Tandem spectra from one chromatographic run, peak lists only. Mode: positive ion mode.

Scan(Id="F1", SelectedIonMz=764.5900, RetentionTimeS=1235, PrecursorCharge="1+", Mz=np.array([125.000, 184.074, 185.077, 186.078, 187.082]), ab=np.array([4, 100, 42, 45, 10]))

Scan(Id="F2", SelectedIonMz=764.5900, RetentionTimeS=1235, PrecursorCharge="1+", Mz=np.array([184.051, 185.065, 186.073, 187.046, 476.803, 478.412, 504.472, 577.631, 624.031, 637.043, 735.571]), ab=np.array([100, 56, 54, 13, 4, 3, 4, 4, 3, 11, 4]))

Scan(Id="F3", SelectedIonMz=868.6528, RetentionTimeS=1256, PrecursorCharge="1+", Mz=np.array([502.440, 504.440, 506.429, 584.518, 808.767, 809.695, 810.688, 858.986]), ab=np.array([7, 4, 6, 6, 15, 21, 100, 2]))

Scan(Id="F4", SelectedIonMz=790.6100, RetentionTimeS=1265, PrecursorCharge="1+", Mz=np.array([125.000, 184.074, 185.077, 186.078, 187.081]), ab=np.array([4, 100, 41, 39, 8]))

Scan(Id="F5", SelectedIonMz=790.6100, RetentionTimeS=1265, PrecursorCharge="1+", Mz=np.array([184.085, 185.054, 186.096, 187.194]), ab=np.array([100, 47, 41, 12]))

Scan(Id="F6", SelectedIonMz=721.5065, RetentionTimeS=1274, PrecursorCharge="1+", Mz=np.array([90.897, 109.067, 184.073, 185.077, 186.078, 280.299, 367.908, 446.372, 470.737, 487.688, 540.981, 563.450]), ab=np.array([3, 4, 100, 17, 5, 12, 4, 4, 3, 3, 4, 4]))

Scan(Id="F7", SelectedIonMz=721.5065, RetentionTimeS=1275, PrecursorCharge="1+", Mz=np.array([184.050, 185.117, 186.188, 280.319, 281.333, 283.236, 284.353, 351.667, 385.267, 483.728, 518.598, 533.326, 560.774, 575.699, 591.563, 597.482, 598.102, 603.662, 661.622, 685.760, 686.473, 703.597]), ab=np.array([100, 26, 9, 11, 3, 5, 3, 3, 2, 3, 3, 3, 3, 5, 6, 15, 7, 2, 5, 3, 3, 9]))

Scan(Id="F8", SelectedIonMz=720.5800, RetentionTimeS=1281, Mz=np.array([184.029, 185.030, 186.067, 479.343, 480.389, 720.581]), ab=np.array([100, 30, 9, 5, 4, 12]))

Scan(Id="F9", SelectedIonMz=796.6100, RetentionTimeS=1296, Mz=np.array([184.052, 185.038, 186.049, 509.411, 526.361, 527.380, 528.455, 736.670, 737.625]), ab=np.array([100, 16, 3, 2, 5, 8, 2, 3, 12]))

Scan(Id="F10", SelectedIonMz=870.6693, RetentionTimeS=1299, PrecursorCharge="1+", Mz=np.array([184.125, 528.456, 687.711, 751.792, 810.700, 811.644, 812.715, 818.411, 821.756, 829.363, 832.775, 835.889, 840.006, 852.578]), ab=np.array([3, 4, 5, 2, 6, 73, 100, 3, 2, 2, 4, 2, 3, 3]))

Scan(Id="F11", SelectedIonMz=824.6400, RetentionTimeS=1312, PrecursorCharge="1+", Mz=np.array([184.058, 185.034, 186.088, 506.393, 640.709, 641.582, 681.794, 682.487, 764.609, 765.587, 781.625]), ab=np.array([100, 23, 9, 5, 2, 3, 8, 3, 12, 37, 5]))

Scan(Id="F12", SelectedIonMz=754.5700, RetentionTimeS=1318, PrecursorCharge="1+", Mz=np.array([361.262, 362.255, 363.258, 392.294, 393.299, 394.272, 613.552, 735.595, 736.569]), ab=np.array([14, 24, 14, 69, 100, 52, 4, 8, 37]))

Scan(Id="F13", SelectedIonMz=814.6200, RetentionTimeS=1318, Mz=np.array([184.045, 185.034, 186.038, 790.529]), ab=np.array([100, 19, 3, 4]))

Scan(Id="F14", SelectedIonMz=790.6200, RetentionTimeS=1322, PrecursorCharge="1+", Mz=np.array([184.047, 185.051, 186.019, 747.544, 790.620]), ab=np.array([100, 16, 2, 10, 16]))

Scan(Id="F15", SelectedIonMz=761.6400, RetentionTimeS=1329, Mz=np.array([184.018, 185.050, 186.053, 742.744, 743.717]), ab=np.array([100, 30, 12, 2, 18]))

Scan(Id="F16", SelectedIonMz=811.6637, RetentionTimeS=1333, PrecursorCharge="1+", Mz=np.array([184.076, 184.979, 628.568, 751.817, 752.594, 753.519, 793.680, 794.659]), ab=np.array([100, 6, 5, 7, 42, 13, 14, 11]))

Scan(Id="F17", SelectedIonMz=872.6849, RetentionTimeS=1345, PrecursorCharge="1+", Mz=np.array([183.987, 309.251, 689.612, 690.548, 731.712, 783.406, 792.456, 807.729, 812.579, 813.610, 814.652, 833.729, 834.932, 836.792, 837.763, 842.383, 843.291, 847.485, 854.829, 855.572, 856.367, 864.232]), ab=np.array([12, 5, 12, 7, 3, 3, 2, 9, 14, 97, 100, 17, 6, 7, 4, 48, 18, 3, 23, 20, 2, 4]))

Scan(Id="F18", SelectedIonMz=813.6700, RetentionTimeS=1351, Mz=np.array([184.106, 185.019, 186.070, 753.610, 755.661, 794.729, 795.741]), ab=np.array([100, 23, 7, 2, 2, 8, 18]))

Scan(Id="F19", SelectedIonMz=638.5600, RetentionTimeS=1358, Mz=np.array([126.147, 270.930, 283.263, 309.278, 311.295, 337.274, 338.278, 339.281, 340.293, 341.298, 468.888, 582.254, 603.526, 620.599]), ab=np.array([7, 8, 95, 10, 100, 15, 33, 31, 33, 24, 7, 16, 43, 23]))

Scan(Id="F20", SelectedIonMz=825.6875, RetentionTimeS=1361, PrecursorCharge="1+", Mz=np.array([184.038, 185.016, 642.554, 765.484, 766.544, 795.466, 796.096, 807.673]), ab=np.array([100, 5, 2, 10, 19, 6, 3, 13]))

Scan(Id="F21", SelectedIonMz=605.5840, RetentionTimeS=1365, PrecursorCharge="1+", Mz=np.array([299.246, 300.310, 346.357, 569.662, 570.587, 586.615, 587.997, 588.638]), ab=np.array([59, 3, 52, 4, 66, 3, 13, 100]))

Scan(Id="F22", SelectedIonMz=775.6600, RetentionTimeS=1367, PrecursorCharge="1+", Mz=np.array([184.044, 185.044, 186.044, 650.704, 651.711, 756.699, 757.735]), ab=np.array([100, 25, 8, 2, 2, 7, 16]))

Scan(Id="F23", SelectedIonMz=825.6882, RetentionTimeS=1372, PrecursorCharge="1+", Mz=np.array([184.080, 765.759, 766.673, 796.404, 807.747]), ab=np.array([100, 6, 18, 2, 22]))

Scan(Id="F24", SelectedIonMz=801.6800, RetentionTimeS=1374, Mz=np.array([184.102, 185.065, 186.060, 782.783, 783.758]), ab=np.array([100, 17, 3, 16, 10]))

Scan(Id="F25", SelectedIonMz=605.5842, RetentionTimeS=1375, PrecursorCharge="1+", Mz=np.array([264.255, 265.270, 299.236, 346.360, 475.186, 517.374, 545.535, 547.524, 569.745, 570.552, 574.742, 586.798, 587.664, 588.595, 596.960]), ab=np.array([14, 9, 60, 48, 2, 3, 5, 3, 7, 60, 3, 12, 48, 100, 5]))

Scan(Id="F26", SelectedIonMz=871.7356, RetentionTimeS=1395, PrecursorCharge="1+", Mz=np.array([633.517, 686.681, 687.640, 688.549, 689.594, 811.481, 812.591, 813.616, 814.711, 835.774, 836.803, 837.953, 841.768, 852.942, 853.947]), ab=np.array([4, 2, 10, 100, 17, 4, 62, 69, 2, 4, 4, 2, 2, 7, 8]))

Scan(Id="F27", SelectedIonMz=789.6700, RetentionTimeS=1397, Mz=np.array([184.076, 185.005, 186.014, 770.688, 771.689]), ab=np.array([100, 17, 3, 16, 8]))

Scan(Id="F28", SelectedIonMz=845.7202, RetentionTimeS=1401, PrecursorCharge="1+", Mz=np.array([184.143, 186.117, 460.408, 465.356, 529.527, 568.937, 606.293, 607.326, 630.731, 662.675, 663.427, 753.309, 786.062, 787.680, 809.759, 810.691, 816.155, 816.840, 825.452, 827.656, 828.577, 836.622]), ab=np.array([61, 10, 8, 16, 10, 8, 13, 44, 7, 41, 8, 9, 10, 15, 12, 7, 53, 25, 8, 100, 10, 11]))

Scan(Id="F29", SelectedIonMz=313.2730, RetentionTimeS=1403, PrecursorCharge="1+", Mz=np.array([81.093, 83.083, 85.121, 95.084, 97.120, 109.092, 123.157, 137.147, 151.076, 165.138, 221.276, 239.219, 257.224, 295.167]), ab=np.array([30, 24, 9, 34, 18, 28, 23, 16, 9, 12, 19, 93, 100, 7]))

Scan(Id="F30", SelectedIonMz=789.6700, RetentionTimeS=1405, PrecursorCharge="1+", Mz=np.array([184.076, 185.038, 186.085, 770.769, 771.799]), ab=np.array([100, 25, 6, 8, 17]))

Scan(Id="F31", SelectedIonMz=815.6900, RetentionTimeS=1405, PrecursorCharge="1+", Mz=np.array([184.055, 185.085, 186.044, 797.717, 806.984]), ab=np.array([100, 27, 11, 29, 3]))

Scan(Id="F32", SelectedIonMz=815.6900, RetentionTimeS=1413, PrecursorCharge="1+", Mz=np.array([184.025, 185.084, 186.089, 797.759]), ab=np.array([100, 23, 10, 29]))

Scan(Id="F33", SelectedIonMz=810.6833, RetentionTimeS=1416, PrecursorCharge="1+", Mz=np.array([125.000, 146.982, 184.074, 262.254, 264.269, 626.585, 627.589, 750.579, 751.581]), ab=np.array([2, 13, 100, 2, 9, 38, 59, 11, 23]))

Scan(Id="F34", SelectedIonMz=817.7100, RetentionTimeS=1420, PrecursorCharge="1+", Mz=np.array([184.051, 185.098, 186.095, 761.815, 799.818]), ab=np.array([100, 30, 11, 2, 13]))

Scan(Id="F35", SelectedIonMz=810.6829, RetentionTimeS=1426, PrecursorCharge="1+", Mz=np.array([124.999, 146.982, 184.073, 185.077, 262.253, 264.268, 626.583, 627.589, 750.574, 751.581, 810.687]), ab=np.array([3, 6, 100, 3, 6, 4, 14, 30, 7, 14, 2]))

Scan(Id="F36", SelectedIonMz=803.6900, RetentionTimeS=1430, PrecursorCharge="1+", Mz=np.array([184.081, 185.056, 186.041, 784.714, 785.735]), ab=np.array([100, 21, 5, 11, 12]))

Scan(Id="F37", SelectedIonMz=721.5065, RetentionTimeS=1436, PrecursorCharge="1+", Mz=np.array([184.156, 283.224, 393.241, 457.275, 465.500, 477.344, 517.269, 575.462, 591.320, 623.587, 632.677, 633.402, 647.589, 659.584, 661.560, 663.476, 675.574, 677.518, 685.687, 694.667, 703.394, 704.607]), ab=np.array([16, 17, 9, 9, 11, 9, 9, 9, 36, 11, 8, 11, 9, 10, 55, 19, 13, 14, 17, 23, 100, 19]))

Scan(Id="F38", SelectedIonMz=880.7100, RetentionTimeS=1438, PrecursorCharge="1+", Mz=np.array([184.081, 185.057, 186.025, 593.555, 697.874, 820.698, 821.774]), ab=np.array([100, 21, 4, 5, 2, 5, 4]))

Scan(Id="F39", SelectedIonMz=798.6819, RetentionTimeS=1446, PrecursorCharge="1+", Mz=np.array([618.675, 636.721, 739.703, 780.758]), ab=np.array([17, 8, 3, 100]))

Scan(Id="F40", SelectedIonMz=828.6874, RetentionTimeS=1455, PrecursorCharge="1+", Mz=np.array([184.066, 566.547, 768.495, 769.656, 798.138, 798.960, 799.781, 810.828, 811.611]), ab=np.array([100, 3, 3, 3, 7, 27, 9, 5, 4]))

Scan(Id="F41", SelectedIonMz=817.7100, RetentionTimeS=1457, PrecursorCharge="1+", Mz=np.array([184.063, 185.070, 186.093, 799.110, 799.761]), ab=np.array([100, 31, 9, 3, 26]))

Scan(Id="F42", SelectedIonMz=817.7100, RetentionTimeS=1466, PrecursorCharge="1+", Mz=np.array([184.053, 185.072, 186.084, 799.762, 817.722]), ab=np.array([100, 27, 8, 31, 6]))

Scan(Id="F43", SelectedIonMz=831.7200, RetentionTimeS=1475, Mz=np.array([184.079, 185.048, 186.017, 812.784, 813.775]), ab=np.array([100, 28, 9, 3, 32]))

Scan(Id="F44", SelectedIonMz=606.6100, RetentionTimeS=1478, Mz=np.array([236.286, 237.284, 264.320, 265.320, 266.327, 282.274, 283.327, 284.325, 340.417, 341.404, 575.708, 576.669, 587.728, 588.673, 589.310]), ab=np.array([10, 9, 35, 37, 21, 4, 4, 4, 4, 4, 11, 11, 84, 100, 3]))

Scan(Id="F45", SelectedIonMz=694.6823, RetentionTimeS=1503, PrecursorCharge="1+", Mz=np.array([309.253, 311.358, 385.459, 395.396, 409.377, 506.401, 564.487, 565.366, 581.431, 607.452, 609.539, 618.562, 634.520, 635.379, 636.561, 651.447, 658.744, 659.584, 663.539, 676.672, 677.620, 686.162]), ab=np.array([29, 36, 4, 3, 3, 4, 5, 3, 3, 3, 4, 7, 10, 6, 24, 5, 10, 4, 3, 100, 23, 6]))

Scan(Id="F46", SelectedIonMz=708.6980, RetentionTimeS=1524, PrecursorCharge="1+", Mz=np.array([409.321, 411.447, 437.408, 475.048, 521.426, 561.415, 578.430, 579.520, 621.187, 632.721, 634.344, 648.558, 650.716, 652.416, 662.517, 663.624, 665.605, 672.699, 673.630, 681.673, 690.572, 691.594]), ab=np.array([4, 8, 5, 4, 4, 5, 6, 4, 5, 45, 4, 5, 100, 11, 7, 41, 6, 10, 12, 4, 56, 19]))

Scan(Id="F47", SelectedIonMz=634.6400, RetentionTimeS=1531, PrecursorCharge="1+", Mz=np.array([95.085, 109.101, 252.269, 253.272, 254.275, 264.269, 265.272, 266.276, 282.279, 283.283, 284.288, 298.311, 354.374, 368.389, 369.393, 616.638, 634.649]), ab=np.array([2, 2, 6, 7, 2, 55, 75, 18, 13, 18, 6, 2, 3, 12, 2, 21, 100]))

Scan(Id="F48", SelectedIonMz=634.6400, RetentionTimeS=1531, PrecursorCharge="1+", Mz=np.array([264.299, 265.279, 266.280, 282.270, 283.310, 284.273, 604.710, 615.854, 616.686, 617.444]), ab=np.array([22, 27, 15, 2, 2, 2, 12, 7, 100, 8]))

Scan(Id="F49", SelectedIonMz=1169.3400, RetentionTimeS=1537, Mz=np.array([821.716, 835.819, 881.747, 963.899, 988.733, 1037.402, 1039.618, 1080.108, 1084.662, 1095.889, 1107.801, 1108.932, 1109.860, 1110.966, 1111.773, 1123.050, 1125.303, 1134.175, 1137.758, 1151.007, 1152.007, 1153.021]), ab=np.array([13, 19, 12, 14, 13, 13, 13, 12, 38, 18, 17, 38, 19, 34, 12, 17, 12, 12, 13, 100, 79, 15]))

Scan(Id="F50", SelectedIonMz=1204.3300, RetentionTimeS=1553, Mz=np.array([267.038, 280.944, 282.186, 283.074, 299.036, 327.031, 341.096, 341.983, 343.055, 355.032, 356.062, 357.027, 429.059, 430.097, 431.131, 503.085, 504.135, 505.047, 578.359, 1171.090, 1186.064, 1187.105]), ab=np.array([13, 38, 16, 16, 10, 11, 36, 15, 11, 85, 28, 30, 100, 48, 38, 66, 25, 30, 7, 10, 12, 43]))

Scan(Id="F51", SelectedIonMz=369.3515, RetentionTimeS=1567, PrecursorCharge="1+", Mz=np.array([135.114, 147.097, 149.153, 161.118, 175.132, 179.216, 189.166, 203.159, 205.189, 215.256, 217.182, 219.218, 229.205, 233.205, 243.222, 247.241, 257.218, 259.233, 273.251, 287.263, 313.296, 351.188]), ab=np.array([56, 47, 39, 76, 40, 19, 55, 62, 24, 36, 26, 34, 34, 66, 100, 28, 58, 56, 44, 64, 22, 35]))

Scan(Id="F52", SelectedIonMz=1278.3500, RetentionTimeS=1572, Mz=np.array([267.083, 281.017, 281.953, 282.989, 325.018, 341.045, 341.994, 343.075, 355.050, 356.022, 357.064, 359.147, 415.003, 429.067, 430.054, 431.131, 503.033, 504.164, 505.096, 1244.736, 1259.739, 1261.089]), ab=np.array([7, 40, 9, 10, 12, 14, 13, 7, 100, 37, 25, 6, 8, 84, 40, 28, 46, 25, 30, 7, 10, 25]))

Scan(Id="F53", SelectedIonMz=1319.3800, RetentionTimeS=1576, Mz=np.array([609.684, 777.753, 887.093, 1048.842, 1076.918, 1122.860, 1123.743, 1146.765, 1176.619, 1198.262, 1201.360, 1233.938, 1243.893, 1259.095, 1260.261, 1261.311, 1281.932, 1288.814, 1296.807, 1301.374, 1302.120, 1310.468]), ab=np.array([21, 21, 35, 26, 23, 21, 22, 38, 31, 31, 33, 35, 29, 63, 58, 43, 21, 34, 30, 100, 43, 73]))

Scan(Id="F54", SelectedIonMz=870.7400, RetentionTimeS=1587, Mz=np.array([571.562, 572.562, 573.576, 574.550, 575.541, 597.607, 598.563, 599.565, 600.588, 601.559, 835.825, 853.094, 853.833]), ab=np.array([5, 12, 16, 12, 12, 4, 12, 14, 3, 4, 7, 18, 100]))

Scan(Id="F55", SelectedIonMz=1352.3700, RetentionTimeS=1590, Mz=np.array([280.993, 282.050, 325.056, 327.050, 341.015, 341.991, 343.006, 355.057, 356.055, 357.010, 359.021, 369.061, 429.113, 430.060, 431.180, 503.160, 504.107, 505.105, 577.200, 1318.808, 1334.640, 1335.465]), ab=np.array([20, 5, 14, 9, 31, 12, 8, 87, 35, 26, 5, 9, 100, 51, 32, 52, 20, 16, 6, 6, 12, 11]))

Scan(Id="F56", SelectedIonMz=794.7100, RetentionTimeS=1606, Mz=np.array([493.491, 494.462, 495.488, 496.471, 497.451, 519.497, 520.473, 521.483, 522.485, 523.487, 547.500, 548.510, 549.510, 550.506, 551.503, 575.555, 576.539, 577.555, 578.529, 579.542, 605.576, 777.730]), ab=np.array([15, 25, 53, 100, 80, 18, 57, 63, 24, 27, 12, 43, 49, 11, 13, 12, 41, 61, 12, 14, 10, 32]))

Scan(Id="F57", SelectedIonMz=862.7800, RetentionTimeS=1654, Mz=np.array([561.513, 562.558, 563.547, 564.567, 565.546, 574.583, 575.568, 576.588, 577.558, 578.566, 579.565, 587.626, 588.584, 589.591, 590.565, 591.565, 601.555, 602.585, 603.590, 827.803, 845.016, 845.853]), ab=np.array([11, 27, 44, 47, 50, 5, 11, 24, 25, 3, 3, 9, 29, 40, 7, 9, 9, 35, 43, 15, 7, 100]))

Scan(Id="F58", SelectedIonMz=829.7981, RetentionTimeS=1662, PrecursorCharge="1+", Mz=np.array([95.085, 109.101, 123.117, 135.116, 225.222, 272.297, 523.472, 570.547]), ab=np.array([7, 4, 4, 2, 12, 9, 44, 100]))

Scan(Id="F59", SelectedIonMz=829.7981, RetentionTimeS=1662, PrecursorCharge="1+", Mz=np.array([523.575, 570.047, 570.656, 812.858]), ab=np.array([39, 10, 100, 7]))

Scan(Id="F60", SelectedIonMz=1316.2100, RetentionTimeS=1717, Mz=np.array([870.699, 947.439, 990.666, 1040.071, 1102.183, 1258.021, 1260.793, 1267.221, 1277.957, 1298.154, 1299.087]), ab=np.array([81, 12, 10, 15, 14, 20, 35, 25, 33, 100, 76]))

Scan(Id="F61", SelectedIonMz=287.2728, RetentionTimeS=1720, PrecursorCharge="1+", Mz=np.array([81.112, 107.118, 109.121, 119.141, 133.154, 135.093, 137.181, 147.104, 149.162, 161.154, 163.140, 165.161, 175.158, 177.179, 189.165, 191.204, 203.254, 205.263, 217.155, 231.237, 245.259, 259.236]), ab=np.array([8, 8, 14, 3, 10, 57, 6, 26, 22, 43, 13, 15, 100, 24, 46, 37, 57, 26, 52, 58, 8, 10]))

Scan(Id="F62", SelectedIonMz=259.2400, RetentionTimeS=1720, Mz=np.array([81.104, 95.125, 107.119, 109.137, 119.130, 121.120, 123.097, 133.085, 135.153, 147.127, 148.127, 149.168, 151.145, 161.139, 163.160, 175.184, 176.227, 177.150, 189.202, 203.214, 217.255, 231.180]), ab=np.array([8, 17, 10, 14, 16, 13, 8, 44, 15, 80, 3, 28, 10, 29, 27, 38, 4, 17, 47, 100, 17, 16]))

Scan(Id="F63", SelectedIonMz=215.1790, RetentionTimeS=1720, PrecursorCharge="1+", Mz=np.array([105.077, 119.063, 131.127, 133.131, 135.088, 145.077, 147.121, 149.163, 159.099, 173.153, 187.147, 215.179]), ab=np.array([15, 39, 8, 51, 20, 29, 10, 4, 59, 38, 54, 100]))

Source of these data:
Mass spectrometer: LTQ Velos ETD
Run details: run type: pooled QC; method: LC-MS/MS lipidomics, positive mode
Project: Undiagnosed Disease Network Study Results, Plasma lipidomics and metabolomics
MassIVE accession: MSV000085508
